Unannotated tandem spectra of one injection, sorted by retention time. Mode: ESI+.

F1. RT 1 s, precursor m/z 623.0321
289.9305 5
331.9440 10
351.9526 8
353.9474 5
393.9641 20
413.9709 12
415.9667 12
455.9821 17
475.9888 19
477.9856 31
540.0036 85
541.0074 9
558.0150 30
623.0316 100

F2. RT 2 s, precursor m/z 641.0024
602.0274 100
603.0226 23

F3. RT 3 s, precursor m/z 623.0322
289.9326 5
331.9441 9
351.9507 6
393.9639 18
413.9706 11
415.9673 12
455.9817 16
457.9781 6
475.9902 18
477.9850 33
540.0042 82
541.0062 9
558.0154 28
623.0318 100

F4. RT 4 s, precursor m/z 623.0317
289.9312 5
331.9442 9
351.9519 6
393.9634 21
413.9699 13
415.9672 11
455.9825 15
457.9801 5
475.9897 17
477.9849 34
540.0044 84
541.0057 11
558.0154 28
623.0313 100

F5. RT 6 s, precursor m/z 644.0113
582.0159 5
602.0158 33
637.9655 6
644.0104 100

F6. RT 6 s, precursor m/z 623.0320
289.9308 6
331.9437 9
351.9510 7
353.9481 5
393.9633 17
413.9716 12
415.9673 11
455.9830 15
475.9898 20
477.9858 31
540.0046 88
541.0056 9
558.0145 27
623.0315 100

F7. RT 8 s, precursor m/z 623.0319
289.9318 6
331.9445 10
351.9516 6
393.9644 18
413.9706 12
415.9668 11
455.9830 16
457.9792 5
475.9900 18
477.9853 34
540.0043 82
541.0054 9
558.0145 29
623.0326 100

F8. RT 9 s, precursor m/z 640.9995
602.0172 100
641.0031 16

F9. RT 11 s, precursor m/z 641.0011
602.0195 100
603.0221 16

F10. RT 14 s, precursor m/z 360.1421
68.9999 8
81.0021 8
84.9977 100
87.0136 5
91.0093 7
96.9993 40
99.0155 7
109.0007 28
115.0119 9
127.0136 78
128.0179 7
145.0263 89
163.0382 21
205.0497 6

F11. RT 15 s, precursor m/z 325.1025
69.0002 7
81.0028 5
84.9975 70
96.9997 22
109.0002 11
115.0100 5
118.0591 5
127.0130 31
145.0261 26
163.0401 6
175.0375 100
192.0688 5
193.0367 6
235.0505 10

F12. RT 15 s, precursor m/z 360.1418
69.0004 8
81.0022 6
84.9977 100
91.0088 6
96.9994 37
99.0156 9
103.0097 3
109.0010 23
115.0120 10
127.0138 62
128.0165 4
145.0261 76
146.0292 4
163.0391 19

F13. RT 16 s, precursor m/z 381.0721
84.0131 14
118.0593 16
128.0446 13
130.0252 14
138.0306 18
174.0567 12
175.0374 100
187.0374 17
189.0524 16
203.0356 21
205.0488 25
223.0501 15
231.0684 37
235.0516 14

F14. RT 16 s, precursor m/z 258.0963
71.0407 2
86.0659 24
98.9549 14
104.0788 62
105.0835 2
124.0138 53
124.9743 100
125.0167 5
142.9880 3
166.0421 10
184.0538 58
185.0559 3
235.0523 2
258.0960 4

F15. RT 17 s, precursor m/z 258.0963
86.0657 26
96.9992 3
98.9550 16
104.0789 49
112.0235 3
124.0140 69
124.9745 100
125.0168 4
142.9873 3
157.0136 3
166.0402 9
184.0543 40
235.0526 3
258.0938 2

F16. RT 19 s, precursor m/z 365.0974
138.0320 7
153.0306 5
175.0372 20
199.0474 5
203.0337 41
209.0254 5
363.1182 7
365.0965 100

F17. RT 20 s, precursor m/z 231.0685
70.0315 16
96.0534 7
98.0310 3
98.9458 5
114.0291 9
114.0665 4
124.0512 7
124.9987 3
138.9797 3
140.0461 4
142.0635 93
143.0653 9
170.0613 3
229.1389 100

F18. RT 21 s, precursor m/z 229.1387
70.0320 19
84.0499 3
96.0521 6
98.0315 3
114.0279 10
114.0646 7
116.0437 4
124.0496 6
126.0661 3
138.0314 3
142.0625 100
143.0648 5
170.0604 5
229.1388 87

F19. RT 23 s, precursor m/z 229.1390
70.0321 28
84.0494 5
96.0507 9
114.0284 9
114.0643 5
116.0450 3
124.0506 4
125.0012 2
138.0316 3
142.0625 92
143.0663 9
167.0480 3
170.0596 9
229.1385 100

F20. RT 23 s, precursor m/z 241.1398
70.0315 1
84.0491 6
95.0195 1
98.0684 2
114.0257 2
128.0820 3
168.0788 2
196.0784 12
207.9698 1
225.9800 1
239.0860 1
241.1395 100

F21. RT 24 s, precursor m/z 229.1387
70.0322 15
96.0523 8
98.0298 3
114.0272 5
114.0638 4
116.0455 2
124.0506 11
126.0646 2
127.0291 2
142.0624 94
143.0651 6
167.0507 2
170.0587 4
229.1385 100

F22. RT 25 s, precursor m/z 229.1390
70.0323 17
96.0519 5
98.0303 2
114.0282 9
114.0642 6
116.0436 4
119.0585 2
124.0493 4
138.0317 2
142.0626 100
143.0661 8
170.0597 4
172.0804 2
229.1392 88

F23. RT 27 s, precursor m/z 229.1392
70.0311 15
84.0131 6
96.0526 7
110.0345 6
114.0272 12
116.0448 7
124.0481 6
126.0292 8
126.0651 6
142.0626 100
143.0644 6
147.0925 6
151.0169 5
229.1391 95

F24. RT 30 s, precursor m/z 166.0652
77.0063 4
79.0224 3
84.9286 3
91.0245 10
93.0395 8
103.0260 86
104.0302 4
107.0213 3
118.0393 2
120.0546 100
121.0574 8

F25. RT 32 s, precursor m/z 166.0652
77.0065 3
79.0230 5
91.0244 10
93.0406 11
103.0259 94
104.0300 7
118.0382 3
119.0465 3
120.0549 100
121.0582 11

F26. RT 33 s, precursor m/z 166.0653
77.0063 5
79.0230 5
91.0248 9
93.0410 6
103.0259 89
104.0301 5
118.0388 3
119.0472 3
120.0549 100
121.0576 11

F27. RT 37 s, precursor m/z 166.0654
77.0058 4
79.0222 8
84.9283 12
91.0247 18
93.0424 6
95.0197 4
102.0185 3
103.0264 94
104.0294 6
105.0163 5
107.0211 5
120.0553 100
121.0583 9
124.0616 4

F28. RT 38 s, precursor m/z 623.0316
289.9311 6
331.9443 12
351.9509 9
393.9633 21
413.9706 14
415.9672 14
455.9820 20
457.9779 6
475.9897 22
477.9848 38
540.0044 91
541.0071 11
558.0152 29
623.0322 100

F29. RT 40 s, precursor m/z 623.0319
289.9312 7
331.9443 12
351.9524 8
393.9637 21
413.9704 15
415.9668 14
455.9835 20
457.9781 7
475.9891 21
477.9852 38
540.0037 97
541.0046 10
558.0151 30
623.0318 100

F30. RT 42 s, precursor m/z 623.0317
289.9317 7
331.9437 11
351.9511 7
393.9635 20
413.9701 14
415.9668 14
455.9833 18
457.9789 7
475.9898 21
477.9851 33
540.0036 94
541.0077 10
558.0138 29
623.0319 100

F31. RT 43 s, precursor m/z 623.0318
289.9309 8
331.9444 14
351.9518 10
393.9634 24
413.9711 15
415.9673 13
455.9828 20
457.9785 6
475.9888 23
477.9852 41
540.0040 100
541.0070 11
558.0145 33
623.0313 100

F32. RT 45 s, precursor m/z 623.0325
289.9326 6
331.9441 10
351.9516 8
393.9640 22
413.9716 13
415.9673 13
455.9825 19
457.9796 6
475.9900 22
477.9854 34
540.0044 95
541.0074 9
558.0150 29
623.0319 100

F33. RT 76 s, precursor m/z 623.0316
289.9310 7
331.9443 10
351.9524 9
393.9643 20
413.9698 14
415.9673 12
455.9836 18
457.9792 6
475.9898 22
477.9857 36
540.0042 90
541.0060 10
558.0147 29
623.0316 100

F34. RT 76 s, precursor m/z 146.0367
60.9534 4
91.0240 14
104.0220 5
117.0316 17
118.0380 5
128.0252 7
146.0371 100

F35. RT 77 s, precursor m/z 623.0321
289.9312 7
331.9449 12
351.9515 7
393.9639 20
413.9694 13
415.9659 13
455.9831 18
457.9783 6
475.9898 19
477.9857 38
540.0045 92
541.0062 9
558.0156 31
623.0316 100

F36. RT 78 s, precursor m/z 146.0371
91.0238 14
117.0303 8
118.0380 5
146.0368 100

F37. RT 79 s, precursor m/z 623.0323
289.9315 7
331.9434 12
351.9514 8
393.9640 23
413.9706 16
415.9665 13
455.9827 20
457.9783 6
475.9899 22
477.9861 37
540.0046 91
541.0073 11
558.0162 31
623.0321 100

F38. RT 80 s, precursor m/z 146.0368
91.0252 8
104.0219 11
117.0319 5
118.0386 7
128.0253 4
146.0373 100

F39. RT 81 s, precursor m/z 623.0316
289.9313 7
331.9439 12
351.9508 9
393.9636 25
413.9718 15
415.9662 13
455.9828 19
457.9774 6
475.9897 23
477.9858 39
540.0039 98
541.0067 13
558.0146 29
623.0311 100

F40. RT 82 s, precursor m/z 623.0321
289.9311 6
331.9440 11
351.9515 7
393.9646 19
413.9706 13
415.9681 13
455.9828 18
457.9794 6
475.9901 19
477.9853 36
540.0038 89
541.0059 9
558.0160 25
623.0311 100

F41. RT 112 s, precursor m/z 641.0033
602.0224 100
603.0201 24

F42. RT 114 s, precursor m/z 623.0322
289.9310 7
331.9438 11
351.9536 9
393.9643 23
413.9706 13
415.9670 13
455.9830 18
457.9798 6
475.9903 22
477.9858 40
540.0043 91
541.0055 10
558.0153 31
623.0315 100

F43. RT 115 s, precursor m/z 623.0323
289.9321 7
331.9445 13
351.9521 9
393.9637 21
413.9708 15
415.9667 14
455.9828 20
457.9798 6
475.9904 23
477.9862 35
540.0046 90
541.0075 10
558.0156 30
623.0321 100

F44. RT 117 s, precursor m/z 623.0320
289.9316 5
331.9445 10
351.9509 8
393.9638 21
413.9713 13
415.9660 13
455.9825 18
457.9791 6
475.9905 20
477.9852 33
540.0038 84
541.0071 9
558.0156 28
623.0316 100

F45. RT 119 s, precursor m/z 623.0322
289.9306 6
331.9441 12
351.9513 9
393.9642 22
413.9715 16
415.9660 14
455.9827 19
457.9788 6
475.9901 21
477.9865 36
540.0042 90
541.0057 10
558.0146 31
623.0320 100

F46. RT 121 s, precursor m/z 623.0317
331.9452 8
351.9523 8
353.9474 4
393.9632 18
413.9694 12
415.9662 12
455.9825 18
457.9797 6
475.9899 18
477.9850 29
540.0039 83
541.0072 9
558.0147 27
623.0309 100

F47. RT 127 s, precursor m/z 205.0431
120.0185 13
129.0187 10
130.0035 5
132.0182 5
147.0320 100
148.0176 16
205.0448 18

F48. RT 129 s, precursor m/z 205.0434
92.0204 5
120.0163 7
129.0219 11
130.0040 7
132.0194 9
147.0321 100
148.0183 11
205.0426 24

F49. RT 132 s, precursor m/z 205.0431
92.0192 9
104.0210 5
120.0183 14
129.0191 5
130.0034 8
132.0213 8
147.0324 100
148.0161 18
205.0424 20

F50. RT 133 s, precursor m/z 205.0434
120.0197 5
129.0190 5
130.0040 10
147.0329 100
148.0171 11
148.0389 5
205.0416 24

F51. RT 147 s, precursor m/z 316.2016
81.0382 8
84.0497 10
102.0630 100
103.0651 7
107.0576 6
115.0127 18
123.0899 27
128.0817 6
177.0405 4
184.1512 4
203.0875 4
213.0300 4
316.2062 19

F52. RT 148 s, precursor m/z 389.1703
144.0770 9
145.0772 5
148.9982 9
195.0410 6
270.0643 6
387.1572 8
389.1723 100

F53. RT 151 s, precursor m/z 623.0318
289.9310 7
331.9442 11
351.9519 9
393.9640 22
413.9706 12
415.9663 14
455.9826 20
457.9776 7
475.9903 19
477.9856 35
540.0042 96
541.0071 11
558.0147 30
623.0318 100

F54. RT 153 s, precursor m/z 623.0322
289.9315 7
331.9445 12
351.9512 9
373.9573 6
393.9637 23
413.9713 14
415.9660 13
455.9826 17
475.9895 22
477.9862 41
540.0039 100
541.0057 10
558.0160 30
623.0313 99

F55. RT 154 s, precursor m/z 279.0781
92.0196 27
95.0321 6
108.0168 70
109.0214 5
122.0446 7
124.0612 100
125.0651 6
155.9887 65
156.9923 4
186.0141 31
204.0260 65
206.0247 4
213.0970 22
279.0785 12

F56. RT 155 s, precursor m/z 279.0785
92.0199 30
95.0315 6
108.0168 66
109.0201 4
122.0457 9
124.0614 100
125.0641 6
155.9894 42
156.9920 4
186.0142 27
204.0261 55
205.0295 3
213.0968 20
279.0792 12

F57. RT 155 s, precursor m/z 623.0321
289.9306 6
331.9451 10
351.9520 7
393.9648 18
413.9710 10
415.9671 12
455.9833 18
457.9790 4
475.9895 18
477.9854 35
540.0039 90
541.0067 8
558.0159 32
623.0316 100

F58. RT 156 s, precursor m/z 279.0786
92.0199 29
95.0310 5
108.0166 68
109.0202 4
122.0453 9
124.0614 100
125.0460 4
125.0641 7
155.9893 44
186.0132 22
204.0258 56
205.0284 4
213.0964 21
279.0784 9

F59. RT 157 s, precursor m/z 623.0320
289.9300 7
331.9445 11
351.9509 8
393.9635 18
413.9712 12
415.9665 11
455.9824 15
457.9775 5
475.9887 20
477.9846 32
540.0039 89
541.0059 9
558.0152 28
623.0317 100

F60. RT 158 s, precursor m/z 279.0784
92.0197 27
93.0257 3
95.0311 6
108.0169 68
109.0201 4
110.0325 4
122.0452 8
124.0613 100
125.0639 5
155.9894 42
186.0140 25
204.0260 49
213.0956 20
279.0796 11

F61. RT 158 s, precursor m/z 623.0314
289.9313 6
331.9440 10
351.9519 9
393.9645 21
413.9702 12
415.9655 12
455.9821 17
457.9797 5
475.9899 20
477.9840 31
540.0039 95
541.0076 10
558.0150 29
623.0317 100

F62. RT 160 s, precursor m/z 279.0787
92.0199 31
93.0239 6
95.0318 5
108.0164 72
110.0328 5
120.0541 22
122.0457 8
124.0615 100
125.0615 5
155.9896 43
186.0137 35
204.0269 46
213.0962 24
279.0788 14

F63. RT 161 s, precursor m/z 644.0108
99.0260 16
130.0247 13
145.0373 100
177.0134 48
195.0243 11
199.0552 30
274.0874 14
288.0515 9
306.0648 22
327.1702 11
329.1848 18
353.1511 12
602.0203 13
644.0108 19

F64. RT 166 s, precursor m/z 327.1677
116.0804 10
135.0619 6
135.0908 7
161.0775 4
175.0565 5
180.0263 5
207.0812 5
217.1412 5
307.1357 6
307.1634 16
309.1476 6
325.1178 5
325.1531 28
327.1659 100

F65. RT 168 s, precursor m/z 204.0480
89.0081 6
95.0572 3
105.0418 3
116.0231 17
144.0204 37
145.0236 3
162.0335 100
163.0382 9

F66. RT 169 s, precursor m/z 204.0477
89.0076 6
116.0233 13
117.0423 2
119.0590 3
144.0205 39
145.0244 2
162.0338 100
163.0364 8
190.0272 3
204.0503 3

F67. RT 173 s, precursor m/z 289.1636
107.0583 10
109.0247 9
124.0153 8
133.0756 8
136.0151 12
153.0200 43
170.0394 20
196.1141 17
198.0368 43
199.0423 17
226.0339 23
227.0417 9
254.0303 100
255.0325 13

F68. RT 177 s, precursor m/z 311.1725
81.0388 4
125.0342 5
135.0545 4
137.0748 4
145.0774 4
147.0226 4
155.0663 4
158.0809 5
171.0957 4
201.0691 4
235.0681 4
235.1525 4
309.1550 13
311.1711 100

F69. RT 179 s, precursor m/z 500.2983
122.0691 2
134.0724 5
188.1205 3
214.1033 2
305.0815 2
420.2836 2
456.3026 8
457.3075 3
482.2864 16
483.2907 4
484.3029 15
485.3063 6
498.2167 2
500.2972 100

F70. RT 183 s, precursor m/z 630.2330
99.0264 12
130.0245 20
145.0372 77
177.0130 100
195.0265 16
199.0537 29
229.1058 24
249.0426 12
256.0771 11
274.0919 11
288.0546 15
306.0635 34
307.1401 11
355.1626 14

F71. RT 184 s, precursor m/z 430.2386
81.0385 3
84.0502 4
99.0153 9
102.0630 6
115.0127 16
123.0908 15
159.0435 39
160.0491 3
176.0712 4
216.1060 100
217.1094 14
218.1122 2
242.1247 6
430.2396 10

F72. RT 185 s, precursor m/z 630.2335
99.0260 16
130.0242 35
145.0376 74
153.0434 10
177.0128 100
183.0971 12
195.0249 17
199.0533 35
229.1078 22
274.0903 18
288.0526 15
306.0644 35
324.0764 15
355.1653 14

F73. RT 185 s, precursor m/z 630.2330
99.0268 14
130.0242 24
145.0376 100
153.0429 11
177.0125 30
181.0412 11
183.0980 11
185.1125 11
195.0246 10
199.0533 41
229.1063 27
274.0912 21
288.0522 9
306.0641 10

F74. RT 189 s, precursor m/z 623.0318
289.9313 6
331.9437 10
351.9506 8
393.9644 22
413.9704 14
415.9661 13
455.9835 17
457.9769 5
475.9899 21
477.9858 37
540.0042 94
541.0082 10
558.0165 31
623.0317 100

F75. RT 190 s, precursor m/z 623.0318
289.9314 6
331.9443 12
351.9510 8
393.9642 24
413.9704 14
415.9660 12
455.9828 18
457.9792 6
475.9911 20
477.9852 37
540.0038 90
541.0067 11
558.0152 31
623.0315 100

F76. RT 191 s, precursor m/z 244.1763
86.0675 7
91.0242 9
93.0403 8
95.0569 7
114.1005 9
121.0752 8
124.0851 10
142.0986 30
156.1150 13
168.0361 12
180.1561 7
198.1665 100
199.1711 9
242.0317 14

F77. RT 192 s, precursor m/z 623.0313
289.9318 6
331.9444 11
351.9501 10
393.9636 24
413.9704 12
415.9668 13
455.9837 18
457.9809 5
475.9896 21
477.9857 38
540.0045 89
541.0058 11
558.0146 29
623.0314 100

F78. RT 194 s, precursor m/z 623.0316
289.9321 8
331.9451 14
351.9514 10
393.9638 27
413.9714 15
415.9662 14
455.9824 19
457.9788 6
475.9899 23
477.9855 42
540.0037 96
541.0062 13
558.0146 32
623.0312 100

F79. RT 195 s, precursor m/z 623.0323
289.9313 6
331.9433 13
351.9525 9
393.9636 22
413.9708 12
415.9664 12
455.9828 19
457.9793 6
475.9889 21
477.9855 35
540.0036 89
541.0063 9
558.0148 30
623.0320 100

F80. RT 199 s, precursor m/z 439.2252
109.0390 3
133.0396 4
135.0953 3
203.0356 5
223.0771 3
259.1547 6
273.0806 4
277.1643 3
369.1818 11
436.2414 5
437.1734 4
437.2106 11
437.2432 9
439.2238 100

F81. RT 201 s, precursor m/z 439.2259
95.0197 2
145.0804 3
159.0971 4
178.0713 2
179.0510 3
203.0342 7
204.0349 2
208.0789 2
257.1107 2
259.1534 6
277.1690 3
369.1807 10
437.2142 9
439.2248 100

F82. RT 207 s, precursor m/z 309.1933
91.0232 4
105.0417 7
117.0436 6
121.0756 4
123.0551 4
133.0802 4
145.0773 4
161.0765 4
182.0639 5
201.0757 4
291.1826 7
293.1531 4
307.1332 4
309.1926 100

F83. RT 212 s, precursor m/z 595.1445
91.0247 4
107.0585 4
119.0240 10
147.0210 100
148.0239 11
149.0701 4
171.0967 4
257.0706 4
287.0435 71
288.0454 20
495.3036 6
557.3085 8
593.2829 6
593.3375 7

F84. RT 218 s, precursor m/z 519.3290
119.0590 28
159.0948 28
161.0747 33
173.1117 40
185.1128 24
187.1292 62
203.1243 25
231.1222 25
233.1374 39
437.2999 25
473.3233 89
474.3248 31
483.3051 26
519.3301 100

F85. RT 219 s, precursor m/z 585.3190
121.0749 7
159.0942 7
173.1112 9
184.0535 46
187.1285 16
201.1450 14
213.1476 7
405.3061 15
408.3279 8
469.3254 14
541.3118 100
542.3153 50
543.3068 10
558.0148 7

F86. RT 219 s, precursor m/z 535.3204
119.0588 22
133.0762 26
159.0952 30
171.0952 27
173.1124 33
185.1136 25
187.1293 21
191.1222 21
233.1005 27
279.1104 40
287.0430 100
435.2863 23
481.2893 32
533.3063 24

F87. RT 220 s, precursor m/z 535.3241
107.0576 25
121.0751 24
133.0768 27
159.0951 35
161.1106 21
173.1108 33
185.1148 20
217.1059 22
233.1041 26
279.1090 39
287.0429 100
417.2730 20
481.2904 25
499.3003 21

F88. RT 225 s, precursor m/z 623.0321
289.9307 6
331.9435 13
351.9517 8
393.9645 21
413.9704 13
415.9675 13
455.9836 17
457.9792 7
475.9895 20
477.9852 34
540.0045 90
541.0073 10
558.0162 29
623.0320 100

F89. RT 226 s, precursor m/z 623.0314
289.9316 8
331.9442 13
351.9518 8
393.9641 21
413.9706 14
415.9659 12
455.9826 19
457.9799 6
475.9900 20
477.9860 38
540.0041 92
541.0052 11
558.0159 30
623.0320 100

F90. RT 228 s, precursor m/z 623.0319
289.9318 8
331.9442 15
351.9515 12
393.9638 31
413.9715 19
415.9656 17
455.9831 24
457.9787 7
475.9904 24
477.9858 38
540.0040 100
541.0062 10
558.0149 34
623.0322 86

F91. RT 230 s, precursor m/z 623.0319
269.9243 6
289.9319 7
331.9443 13
351.9519 8
393.9644 19
413.9711 15
415.9672 13
455.9833 15
475.9897 21
477.9854 35
540.0039 85
541.0061 10
558.0149 30
623.0318 100

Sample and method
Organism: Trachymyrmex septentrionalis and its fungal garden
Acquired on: impact HD
Run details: material: fungus garden; extract: dichloromethane:methanol 2:1; chamber: top; latitude and longitude as deposited: 35.86 N, 78.76 W
Data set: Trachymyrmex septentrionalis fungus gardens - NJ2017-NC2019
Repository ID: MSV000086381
